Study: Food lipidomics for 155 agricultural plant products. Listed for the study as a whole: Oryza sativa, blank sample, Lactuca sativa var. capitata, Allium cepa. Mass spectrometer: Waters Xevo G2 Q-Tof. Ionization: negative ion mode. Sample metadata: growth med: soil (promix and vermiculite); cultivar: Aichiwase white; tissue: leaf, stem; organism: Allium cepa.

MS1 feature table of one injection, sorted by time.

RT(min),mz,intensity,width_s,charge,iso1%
2.96,199.796,2.5e2,3,-,-
2.96,879.527,2.3e2,2,-,-
2.97,885.464,4.3e2,3,-,-
2.97,320.715,3.8e2,5,-,-
2.97,257.817,3.8e2,4,-,-
2.97,840.539,3.0e2,2,-,-
2.97,142.885,2.8e2,3,-,-
2.97,887.475,6.0e2,2,-,-
2.97,662.444,3.6e2,2,-,-
2.98,837.530,7.8e2,2,-,-
2.98,824.484,5.7e2,4,-,-
2.98,947.476,4.4e2,3,-,-
2.98,255.822,2.8e2,3,-,-
2.98,101.933,2.6e2,2,-,-
2.98,951.514,2.5e2,2,-,-
2.98,159.978,3.1e2,3,-,-
2.99,606.414,2.6e2,3,-,-
2.99,148.050,2.5e2,3,-,-
2.99,858.548,2.0e2,2,-,-
2.99,697.478,2.0e2,2,1,69
3.00,757.469,8.3e2,2,-,-
3.00,672.466,3.2e2,2,-,-
3.00,322.714,6.5e2,3,-,-
3.00,160.842,3.5e2,7,-,-
3.01,687.498,2.6e2,1,-,-
3.01,144.887,3.7e2,2,-,-
3.01,787.509,3.2e2,2,-,-
3.01,693.443,3.1e2,2,-,-
3.02,255.816,7.7e2,2,-,-
3.02,848.514,2.8e2,2,-,-
3.02,695.467,6.1e2,2,1,46
3.02,832.537,4.3e2,2,-,-
3.02,758.463,4.0e2,5,-,-
3.02,728.451,2.9e2,4,-,-
3.03,257.815,4.8e2,1,-,-
3.03,949.470,3.2e2,2,-,-
3.03,824.486,4.0e2,3,-,-
3.03,757.455,4.0e2,2,-,-
3.04,159.974,2.2e2,2,-,-
3.04,856.510,3.5e2,2,-,-
